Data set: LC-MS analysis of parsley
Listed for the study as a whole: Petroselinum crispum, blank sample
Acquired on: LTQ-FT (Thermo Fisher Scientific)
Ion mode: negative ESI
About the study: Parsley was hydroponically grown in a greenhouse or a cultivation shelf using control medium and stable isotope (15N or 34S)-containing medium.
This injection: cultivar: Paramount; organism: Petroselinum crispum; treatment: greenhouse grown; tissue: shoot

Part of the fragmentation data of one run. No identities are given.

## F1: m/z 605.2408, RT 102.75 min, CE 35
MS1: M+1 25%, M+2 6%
529.3106[100], 573.1683[28], 269.1010[9], 563.2087[7], 545.2693[5], 561.5292[5], 587.5384[5], 473.2627[4], 543.5794[2], 560.4571[1], 586.4784[1]

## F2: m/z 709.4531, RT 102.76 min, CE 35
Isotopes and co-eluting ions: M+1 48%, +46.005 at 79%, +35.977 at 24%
279.2628[100], 690.6829[55], 211.1365[42], 691.6511[38], 447.1880[34], 429.3120[33], 664.9713[24], 649.6861[17], 673.6979[13], 647.6115[13], 648.6804[9], 445.4461[9], 253.1318[8], 650.6865[7], 665.7408[7], 515.0841[7], 655.5130[7], 452.4485[7], 646.9081[7], 453.3395[5], 537.3660[5], 455.3905[5], 436.3009[5], 672.5771[4], 662.8631[4], 604.9498[4], 651.6116[4], 608.5223[4], 369.2474[4], 674.7338[4], 593.5886[4], 693.3638[4], 634.4854[4], 437.3722[4], 594.9948[4], 680.6677[3]

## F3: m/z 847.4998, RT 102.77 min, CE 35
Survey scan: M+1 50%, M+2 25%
701.4601[100], 683.5143[6], 829.6430[2], 555.4259[1]

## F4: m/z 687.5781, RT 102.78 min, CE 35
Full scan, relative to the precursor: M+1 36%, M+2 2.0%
641.6910[100], 669.4098[4], 627.3393[2], 643.1112[2], 619.4394[1], 671.6481[1], 603.4318[1]

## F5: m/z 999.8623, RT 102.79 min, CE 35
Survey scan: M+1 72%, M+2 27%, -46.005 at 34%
982.5615[100], 701.0183[30], 505.1990[28], 648.3680[27], 959.0710[22], 983.5228[22], 590.0995[20], 757.4860[12], 961.0388[12], 595.1990[7]

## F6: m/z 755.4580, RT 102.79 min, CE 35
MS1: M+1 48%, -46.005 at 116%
709.1595[100], 701.6032[50], 736.8584[16], 737.7165[16], 716.4197[8], 710.9285[7], 717.5441[7], 694.6829[7], 709.9756[6], 648.6703[5], 711.7093[5], 719.6419[4], 718.6099[4], 669.3832[4], 667.5313[4], 695.5418[4], 697.0167[4], 493.5777[4], 367.2549[4], 511.5596[4], 483.7633[4], 681.4073[3], 714.0717[3], 668.7676[3], 617.4001[3], 550.4500[3], 491.2543[3], 738.6783[3], 507.5868[3], 279.3016[3], 568.5064[3], 679.6407[3], 610.0556[2], 609.0046[2], 253.0178[2], 380.9367[2]

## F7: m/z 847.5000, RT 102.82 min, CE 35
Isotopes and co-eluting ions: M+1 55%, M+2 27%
701.4460[100], 683.5604[8], 829.6163[2], 555.4550[1], 828.6804[1]

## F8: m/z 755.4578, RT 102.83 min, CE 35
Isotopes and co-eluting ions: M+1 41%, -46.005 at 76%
709.3380[100], 701.7681[40], 736.6494[13], 737.6096[13], 701.1439[8], 327.2083[5], 718.9130[5], 708.7089[4], 279.2150[3], 429.2384[3], 405.3546[3], 691.2928[3], 699.7951[3], 454.5058[3], 694.7109[3], 447.3663[2], 711.3314[2], 637.6888[2], 654.3942[2], 344.3901[2], 481.5510[2], 719.8339[2], 739.4630[2], 631.7871[2], 721.4654[2], 339.4217[2], 467.2743[2], 716.3749[2], 712.3616[2], 506.9935[2], 503.3940[2], 696.7776[2], 643.8391[2], 382.4406[2], 439.8498[2], 717.5007[2]

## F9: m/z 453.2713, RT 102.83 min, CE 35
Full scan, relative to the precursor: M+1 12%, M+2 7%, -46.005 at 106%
407.2889[100], 434.9049[15], 409.4401[11], 395.4667[4], 417.2780[3], 393.2725[3], 408.4277[2], 389.4149[2], 351.3246[2], 439.1824[1], 367.1655[1]

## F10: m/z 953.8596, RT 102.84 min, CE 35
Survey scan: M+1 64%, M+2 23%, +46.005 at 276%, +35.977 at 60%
938.7968[100], 700.6426[56], 699.7934[21], 466.9483[2], 909.4284[1], 910.6429[1]

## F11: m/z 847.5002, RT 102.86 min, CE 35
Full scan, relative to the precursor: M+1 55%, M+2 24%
701.5121[100], 683.5563[8], 829.7148[4], 555.5655[1], 828.6852[1]

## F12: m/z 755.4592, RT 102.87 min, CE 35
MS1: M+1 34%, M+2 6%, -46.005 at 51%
709.2932[100], 701.6000[44], 737.5908[12], 711.1634[11], 708.6677[10], 736.5541[10], 429.2347[9], 716.4733[5], 739.6101[5], 694.8420[5], 681.4960[5], 720.7307[4], 719.5475[4], 439.3856[3], 707.2209[3], 678.6752[3], 567.0665[3], 493.4368[3], 693.1365[3], 679.5217[3], 592.3252[3], 718.2792[3], 653.5406[3], 620.2661[3], 514.9069[3], 549.6285[3], 712.8388[3], 525.6199[3], 747.3099[2], 586.6573[2], 667.5870[2], 355.3829[2], 339.1289[2], 638.2089[2], 508.3160[2], 563.4667[2]

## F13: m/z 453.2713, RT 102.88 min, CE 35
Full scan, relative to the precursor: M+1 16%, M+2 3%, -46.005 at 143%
407.3066[100], 435.3393[35], 391.3831[21], 409.3535[8], 395.3442[5], 408.4836[3], 389.3957[3], 393.4802[2], 434.0382[2], 417.4076[2], 379.3085[1], 375.3540[1]

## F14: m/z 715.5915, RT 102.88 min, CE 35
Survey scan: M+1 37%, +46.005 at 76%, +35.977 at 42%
699.6038[100], 461.3564[43], 669.5949[3], 697.6407[2]

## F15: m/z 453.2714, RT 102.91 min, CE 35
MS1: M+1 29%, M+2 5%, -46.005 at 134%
407.3605[100], 435.2916[58], 409.4898[12], 390.9485[6], 393.4099[6], 408.7469[4], 417.4450[2], 298.2931[1]

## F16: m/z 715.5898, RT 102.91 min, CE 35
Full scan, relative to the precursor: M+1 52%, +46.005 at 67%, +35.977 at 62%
699.5468[100], 461.4520[50], 697.5173[2], 669.7654[2]

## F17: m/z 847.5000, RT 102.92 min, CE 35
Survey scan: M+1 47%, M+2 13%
702.4464[100], 701.4052[25], 829.6935[10], 830.6740[8], 684.6282[7], 683.9545[3], 803.7968[3], 787.6291[3], 804.7726[2], 812.5786[2], 785.7902[2], 789.6888[2], 788.6148[2], 817.9812[2], 774.0473[1], 535.4611[1], 747.6108[1], 759.6811[1], 813.2969[1], 532.5210[1], 820.7130[1], 805.8499[1], 801.7499[1]

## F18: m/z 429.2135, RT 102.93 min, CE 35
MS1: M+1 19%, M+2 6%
411.2621[100], 414.2768[31], 393.1384[23], 143.8694[14], 160.9229[12], 158.9429[11], 175.9662[11], 396.3420[9], 367.4382[6], 161.9959[6], 385.2693[6], 176.9763[6], 399.2237[5], 159.8657[5], 366.3799[5], 142.9275[4], 409.1732[4], 369.2984[3], 368.3955[2], 354.3053[2], 412.1527[2], 395.7352[2], 400.3812[2], 382.4380[1], 342.9747[1], 339.3918[1], 325.1132[1], 301.2913[1], 227.2809[1], 383.3457[1], 231.8071[1]

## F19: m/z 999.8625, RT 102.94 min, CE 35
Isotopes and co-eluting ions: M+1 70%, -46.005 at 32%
983.3862[100], 984.0488[99], 898.0383[48], 965.9204[47], 957.9291[40], 981.9635[25], 971.3392[24], 933.2228[21], 915.3826[16], 781.2247[16], 941.6602[15], 439.3721[12], 872.0774[11], 549.5306[10], 971.9807[9], 984.8221[9], 889.1764[9], 735.6774[8], 615.5643[8], 801.7438[7], 829.8348[7], 967.7822[6], 945.2439[6], 670.3708[6]

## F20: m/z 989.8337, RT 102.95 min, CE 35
929.7786[100], 910.8575[83], 901.8088[81], 972.0605[55], 801.7845[51], 783.7435[36], 921.1873[33], 945.7893[29], 935.5494[28], 407.1218[28], 903.8308[27], 658.3658[26], 773.9701[23], 857.5500[23], 519.3346[18]

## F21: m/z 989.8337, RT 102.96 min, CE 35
927.8591[100], 972.7426[89], 845.6788[72], 947.0657[64], 834.6951[56], 742.4791[55], 970.1895[43], 534.5227[43], 954.4919[35], 826.7151[33], 649.1418[33], 760.7061[20], 382.2087[19], 637.6910[17]

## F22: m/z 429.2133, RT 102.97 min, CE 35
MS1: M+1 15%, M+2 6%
411.2571[100], 414.2180[23], 393.3408[20], 158.8609[15], 175.9065[12], 160.8901[11], 396.2975[10], 176.9194[6], 161.9420[5], 159.9871[4], 399.4529[4], 369.3239[3], 409.1850[3], 366.2289[3], 387.2542[3], 384.3967[3], 340.2916[2], 385.4365[2], 184.9827[1], 312.2651[1], 391.2607[1], 354.3259[1], 375.2303[1], 144.9916[1], 170.9959[1], 370.4303[1], 394.1599[1], 327.2001[1], 368.2911[1], 355.0750[1]

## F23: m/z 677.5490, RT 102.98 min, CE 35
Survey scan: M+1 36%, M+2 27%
659.5867[100], 615.5896[48], 658.8572[42], 633.7642[39], 632.9039[31], 631.3906[30], 641.4911[23], 617.4878[22], 619.6906[16], 613.0931[11], 589.5977[10], 593.1500[9], 597.6322[7], 579.8475[7], 660.5001[7], 603.5241[6], 591.5266[6], 465.4075[5], 523.4876[5], 601.6970[4], 616.5352[4], 623.6338[4], 635.9112[4], 339.3012[4], 635.0387[4], 604.7543[4], 662.6742[4], 395.0780[3], 495.1002[3], 629.4885[3], 605.3814[3], 546.8848[3], 657.0311[3], 467.4948[3], 609.3927[3], 449.4388[3]

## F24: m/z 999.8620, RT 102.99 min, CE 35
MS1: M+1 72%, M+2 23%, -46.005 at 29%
983.5737[100], 939.9139[36], 957.5574[31], 984.3668[25], 871.6338[20], 855.8978[16], 941.6234[14], 493.8796[13], 792.1006[13], 578.3898[11], 719.5117[8], 955.1453[8], 731.0685[7], 943.6318[6], 885.2914[4], 971.6714[3]

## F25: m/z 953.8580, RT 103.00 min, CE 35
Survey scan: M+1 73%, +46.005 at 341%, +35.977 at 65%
937.8171[100], 699.6339[83]

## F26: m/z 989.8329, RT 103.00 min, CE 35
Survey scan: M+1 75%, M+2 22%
971.9683[100], 577.5583[40], 843.9657[39], 301.0938[37], 922.3082[33], 853.8965[29], 415.1097[28], 857.8634[26], 929.4457[23], 678.6718[14], 554.4525[14], 883.8960[14]

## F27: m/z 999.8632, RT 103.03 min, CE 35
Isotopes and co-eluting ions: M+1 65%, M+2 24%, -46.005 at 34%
983.7443[100], 942.0942[25], 743.6653[24], 612.6748[20], 904.1172[16], 984.4053[15], 633.6058[15], 701.6151[15], 777.6656[15], 885.5703[13], 639.6761[12], 955.8230[11], 945.0072[10], 939.8201[9], 917.9166[8], 513.2142[7], 691.7425[6], 911.3496[6], 829.7906[5], 726.4744[5], 913.9246[5], 843.7008[5], 981.9244[5], 895.7618[5], 958.1382[5], 972.2083[4], 520.4406[4], 343.2504[4], 577.9383[4], 855.7299[4], 537.8956[3]

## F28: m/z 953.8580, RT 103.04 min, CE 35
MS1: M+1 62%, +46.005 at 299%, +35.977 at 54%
937.7939[100], 699.7067[81], 938.5935[1]

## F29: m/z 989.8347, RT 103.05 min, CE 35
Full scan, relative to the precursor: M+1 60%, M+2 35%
945.7522[100], 930.9518[92], 928.0023[58], 542.8135[55], 801.4658[52], 651.2083[51], 937.8237[49], 764.9622[45], 595.2267[40], 519.1910[37], 909.1759[32], 792.3761[32], 945.1165[32], 521.5244[28], 953.9535[22], 535.8672[21], 803.6051[21], 943.5037[19], 435.7259[19]

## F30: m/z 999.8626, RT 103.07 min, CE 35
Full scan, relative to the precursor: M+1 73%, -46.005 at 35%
981.6738[100], 982.4172[59], 925.8601[28], 969.1396[22], 773.2606[19], 954.0326[18], 984.5367[16], 625.5345[15], 795.4816[13], 938.0803[12], 993.7949[10], 907.3315[10], 916.3442[9], 405.0948[9], 971.8737[9], 935.9230[8], 872.5251[7], 875.7965[7], 829.5739[6], 937.3000[5], 531.4342[5], 746.2164[5], 800.6685[4]

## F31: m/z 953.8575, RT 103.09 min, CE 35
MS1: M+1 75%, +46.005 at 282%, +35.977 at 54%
937.7478[100], 699.6456[80], 935.1443[1], 912.0522[1]

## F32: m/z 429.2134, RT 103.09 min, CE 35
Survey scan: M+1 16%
411.2752[100], 414.3235[21], 393.2394[18], 158.8467[16], 396.1954[14], 161.0361[12], 175.9954[10], 143.8231[10], 161.9203[6], 176.9923[4], 159.9499[3], 399.2905[3], 409.2519[2], 394.6593[2], 143.0883[2], 326.2530[2], 412.4092[2], 144.8461[2], 391.1787[1], 368.3564[1], 385.2569[1], 355.2782[1]

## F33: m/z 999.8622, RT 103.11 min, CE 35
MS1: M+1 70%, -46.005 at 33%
981.4580[100], 982.3022[78], 983.8009[46], 855.3894[31], 889.3649[30], 924.3059[26], 956.0765[22], 935.9587[16], 631.5585[15], 647.7394[14], 943.9481[14]

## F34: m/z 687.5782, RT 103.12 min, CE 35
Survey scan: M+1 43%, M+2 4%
641.5937[100], 669.4221[3], 643.2487[2], 671.6614[2], 667.0066[1], 651.4503[1], 603.0521[1], 627.3865[1]

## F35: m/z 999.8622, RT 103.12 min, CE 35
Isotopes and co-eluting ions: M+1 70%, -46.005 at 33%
982.5001[100], 957.2158[33], 840.9464[24], 983.7048[23], 985.6143[18], 954.6973[14], 731.2031[12], 873.4153[10], 867.0170[10], 845.0645[10], 775.1108[10], 454.9378[8], 757.1844[8], 706.6417[8], 953.5402[8], 847.0087[7], 956.0800[6], 962.5923[5], 819.8872[5], 423.5004[4], 894.8744[4], 940.8711[3], 935.3264[3]

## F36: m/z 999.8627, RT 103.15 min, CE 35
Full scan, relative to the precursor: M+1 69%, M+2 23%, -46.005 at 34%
981.5051[100], 982.1750[94], 978.0757[41], 963.9009[37], 745.5225[36], 747.1127[32], 853.6886[27], 771.5704[26], 955.8066[23], 785.6606[22], 954.2933[18], 982.9375[17], 735.9209[13], 728.6158[12], 916.5846[11]

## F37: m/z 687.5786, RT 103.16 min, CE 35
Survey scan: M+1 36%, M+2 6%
641.6243[100], 643.5181[3], 669.5441[2], 627.5350[2], 610.9995[1], 651.3835[1], 671.1065[1]

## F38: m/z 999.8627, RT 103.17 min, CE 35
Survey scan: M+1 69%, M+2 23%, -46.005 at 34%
982.5913[100], 956.8853[39], 768.2769[11], 519.5689[6], 468.1057[5], 710.8701[5], 564.5349[4], 783.4250[4], 828.9534[4], 746.3563[4], 708.8588[3], 980.9657[3], 503.5298[3], 983.3457[2]

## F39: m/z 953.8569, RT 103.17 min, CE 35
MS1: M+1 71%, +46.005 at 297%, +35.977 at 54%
938.8194[100], 700.6849[55], 699.7427[32], 939.4697[2], 899.8630[1]

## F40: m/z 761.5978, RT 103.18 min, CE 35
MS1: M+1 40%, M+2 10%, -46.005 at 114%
743.6594[100], 717.6537[44], 745.4960[33], 507.3661[33], 699.7199[27], 715.6445[17], 744.5651[15], 703.3395[14], 701.6115[13], 508.3974[13], 703.9521[13], 746.5123[11], 725.4985[11], 549.4728[10], 740.9608[9], 694.0171[8], 681.6861[7], 587.6699[6], 367.1511[6], 697.3336[6], 727.4879[5], 353.1788[4], 662.2138[4], 535.6150[4], 493.1023[4], 714.0156[4], 723.4684[4], 677.2484[4], 563.3690[4], 675.8079[4], 655.3430[4], 661.5269[3], 601.7481[3], 551.6154[3], 505.3718[3], 657.1093[3]
